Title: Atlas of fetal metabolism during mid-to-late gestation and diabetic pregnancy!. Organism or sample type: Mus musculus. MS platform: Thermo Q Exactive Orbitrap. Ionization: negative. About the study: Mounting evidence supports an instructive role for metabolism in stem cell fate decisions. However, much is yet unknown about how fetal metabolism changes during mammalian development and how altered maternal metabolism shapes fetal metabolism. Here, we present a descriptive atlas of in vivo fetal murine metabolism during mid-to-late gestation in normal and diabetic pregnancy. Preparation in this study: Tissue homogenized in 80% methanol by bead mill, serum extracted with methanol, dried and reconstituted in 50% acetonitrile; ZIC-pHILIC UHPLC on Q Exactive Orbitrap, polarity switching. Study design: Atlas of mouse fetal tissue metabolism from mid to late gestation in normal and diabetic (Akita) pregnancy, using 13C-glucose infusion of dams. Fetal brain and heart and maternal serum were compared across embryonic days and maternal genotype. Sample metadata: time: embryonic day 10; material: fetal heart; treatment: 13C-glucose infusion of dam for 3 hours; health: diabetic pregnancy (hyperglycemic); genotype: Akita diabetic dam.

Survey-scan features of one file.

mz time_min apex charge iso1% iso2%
225.0645 5.17 7.4e4 - - -
192.0332 5.17 6.2e4 - - -
108.0114 5.17 5.7e4 - - -
283.0787 5.17 5.6e4 - - -
74.0236 5.17 5.0e4 - - -
239.9875 5.17 4.6e4 - - -
236.9533 5.17 3.9e4 - - -
233.0668 5.17 3.8e4 - - -
179.0208 5.17 3.8e4 - - -
235.0924 5.17 3.7e4 - - -
312.9807 5.17 3.2e4 - - -
182.0123 5.17 3.1e4 - - -
254.0157 5.17 3.1e4 - - -
324.0690 5.17 2.2e4 - - -
298.9140 5.17 2.1e4 - - -
104.0343 5.17 1.7e4 - - -
176.0923 5.17 1.6e4 - - -
240.0879 5.17 1.5e4 - - -
126.9041 5.22 3.2e5 - - -
549.1699 5.22 1.1e5 1 25 -
189.0400 5.22 1.0e5 - - -
249.0900 5.22 7.9e4 2 28 -
215.8375 5.22 5.8e4 - - -
136.0395 5.22 3.6e4 - - -
199.0972 5.22 3.5e4 - - -
217.8359 5.22 2.9e4 - - -
155.0342 5.22 2.7e4 - - -
275.0791 5.22 2.4e4 - - -
274.0816 5.27 2.7e5 2 24 -
284.0157 5.27 1.4e5 - - -
130.0501 5.27 9.7e4 - - -
224.1291 5.27 4.0e4 - - -
425.1104 5.27 4.0e4 - - -
266.0839 5.27 3.9e4 - - -
193.0351 5.27 2.8e4 - - -
154.0502 5.27 1.6e4 - - -
261.1501 5.27 1.3e4 - - -
344.0755 5.32 2.8e5 1 12 -
199.0714 5.32 2.5e5 1 10 -
80.9731 5.32 1.4e5 - - -
346.0912 5.32 1.3e5 - - -
337.0448 5.32 1.3e5 1 13 -
182.9557 5.32 1.2e5 - - -
403.1127 5.32 1.1e5 - - -
102.0186 5.32 1.1e5 - - -
355.0558 5.32 1.1e5 - - -
199.0620 5.32 9.9e4 - - -
339.0604 5.32 7.1e4 - - -
337.0810 5.32 4.7e4 - - -
224.0599 5.32 4.7e4 - - -
389.0863 5.32 4.3e4 - - -
182.9471 5.32 4.2e4 - - -
125.8992 5.32 4.1e4 - - -
422.1438 5.32 3.6e4 - - -
185.0214 5.32 3.5e4 - - -
377.0371 5.32 3.2e4 - - -
397.0673 5.32 3.1e4 - - -
126.9863 5.32 2.9e4 - - -
215.0670 5.32 2.4e4 - - -
370.2352 5.32 2.4e4 - - -
358.0916 5.32 2.2e4 - - -
155.0454 5.32 1.9e4 - - -
199.0097 5.38 2.6e5 - - -
137.0348 5.38 1.2e5 - - -
183.0311 5.38 1.1e5 - - -
259.1303 5.38 1.1e5 - - -
199.0524 5.38 9.4e4 - - -
632.1525 5.38 9.1e4 - - -
399.1180 5.38 8.1e4 - - -
537.0894 5.38 7.6e4 - - -
184.9874 5.38 4.8e4 - - -
229.1079 5.38 4.1e4 - - -
326.9505 5.38 3.5e4 - - -
404.1679 5.38 3.2e4 - - -
121.0497 5.38 2.4e4 - - -
621.2118 5.38 2.3e4 - - -
309.6002 5.38 2.1e4 - - -
114.0187 5.38 2.0e4 - - -
428.0540 5.38 1.9e4 - - -
93.0166 5.38 1.6e4 - - -
236.1739 5.38 1.6e4 - - -
555.0374 5.38 1.5e4 - - -
477.0603 5.43 3.6e5 1 15 -
325.0367 5.43 2.2e5 - - -
199.0763 5.43 2.0e5 - - -
198.9601 5.43 2.0e5 - - -
399.1103 5.43 2.0e5 - - -
199.0249 5.43 1.9e5 - - -
225.0340 5.43 1.8e5 - - -
199.0571 5.43 1.7e5 - - -
399.1048 5.43 1.6e5 - - -
399.1635 5.43 1.2e5 - - -
459.0501 5.43 9.0e4 - - -
78.9574 5.43 8.3e4 - - -
242.0783 5.43 6.0e4 - - -
832.1988 5.43 5.9e4 - - -
398.9777 5.43 5.7e4 - - -
182.9992 5.43 4.8e4 - - -
239.0599 5.43 4.8e4 - - -
287.9707 5.43 3.5e4 - - -
